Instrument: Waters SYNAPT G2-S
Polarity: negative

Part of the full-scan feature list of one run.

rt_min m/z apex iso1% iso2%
0.69 164.928 8.9e2 - -
0.71 102.957 1.4e3 - -
0.82 304.913 4.4e3 - -
0.82 324.863 3.6e3 - -
0.82 124.992 2.7e3 - -
0.82 340.835 2.4e3 - -
0.82 289.884 2.2e3 - -
0.82 320.885 2.0e3 - -
0.82 146.961 1.5e3 - -
0.82 239.903 1.4e3 - -
0.82 294.830 1.4e3 - -
0.82 290.891 1.2e3 - -
0.82 196.921 1.1e3 - -
0.82 218.982 1.1e3 - -
0.82 352.857 1.0e3 - -
0.82 392.848 8.3e2 - -
0.84 243.880 3.1e3 - -
0.84 339.867 2.9e3 - -
0.84 395.311 1.3e3 - -
0.84 340.867 1.1e3 - -
0.84 96.960 1.1e3 - -
0.84 321.857 9.6e2 - -
0.85 232.924 8.7e2 - -
0.87 154.947 1.2e3 - -
0.87 398.902 8.9e2 - -
0.91 238.932 1.6e3 - -
0.91 524.886 1.5e3 - -
0.91 298.943 1.4e3 - -
0.91 724.868 1.3e3 - -
0.91 290.948 1.2e3 - -
0.91 322.906 1.0e3 - -
0.91 323.219 1.0e3 - -
0.91 330.913 8.6e2 - -
0.92 112.986 1.7e4 - -
0.92 248.960 1.6e4 4 2
0.92 316.947 1.3e4 6 4
0.92 384.934 8.2e3 13 -
0.92 452.921 8.1e3 12 -
0.92 520.909 6.3e3 7 -
0.92 180.973 5.4e3 - -
0.92 588.895 5.4e3 13 -
0.92 656.882 2.3e3 - -
0.92 592.872 1.9e3 - -
0.92 456.898 1.5e3 - -
0.92 306.918 1.4e3 - -
0.92 728.845 1.4e3 - -
0.92 426.922 1.2e3 - -
0.92 660.860 1.1e3 - -
0.92 366.929 1.0e3 - -
0.92 434.916 1.0e3 - -
0.92 374.905 9.8e2 - -
0.92 792.855 9.7e2 - -
0.92 510.878 9.0e2 - -
0.92 578.866 8.8e2 - -
0.95 254.916 1.4e3 - -
1.00 402.884 1.3e3 - -
1.00 394.890 1.2e3 - -
1.00 334.897 1.0e3 - -
1.00 406.861 9.2e2 - -
1.00 338.873 9.0e2 - -
1.00 204.915 8.9e2 - -
1.00 408.856 8.5e2 - -
1.00 160.907 8.4e2 - -
1.02 330.879 2.0e3 - -
1.02 190.928 1.3e3 - -
1.02 158.910 1.2e3 - -
1.04 150.916 3.0e3 - -
1.04 304.913 2.0e3 - -
1.04 324.862 1.4e3 - -
1.04 460.836 1.4e3 - -
1.04 326.903 9.4e2 - -
1.04 392.850 9.1e2 - -
1.04 146.939 9.0e2 - -
1.04 512.851 8.9e2 - -
1.04 258.915 8.7e2 - -
1.05 194.905 4.2e3 16 12
1.05 398.866 2.4e3 - -
1.05 240.910 2.0e3 - -
1.05 430.838 1.5e3 - -
1.05 184.877 1.3e3 - -
1.05 226.877 9.2e2 - -
1.05 498.825 8.6e2 - -
1.07 534.840 1.2e3 - -
1.07 148.900 1.1e3 - -
1.07 358.874 8.5e2 - -
1.09 466.853 1.3e3 - -
1.11 166.910 2.4e3 - -
1.11 272.882 1.5e3 - -
1.11 244.887 1.2e3 - -
1.15 228.893 9.6e2 - -
1.39 228.893 8.6e2 - -
2.25 162.894 8.9e2 - -
3.16 323.220 8.6e2 - -
3.38 582.878 1.3e3 - -
3.53 171.013 8.3e2 - -
3.67 592.872 8.8e2 - -
3.71 238.931 1.1e3 - -
3.91 146.961 1.7e3 - -
3.96 168.990 1.1e3 - -
4.24 292.925 1.0e3 - -
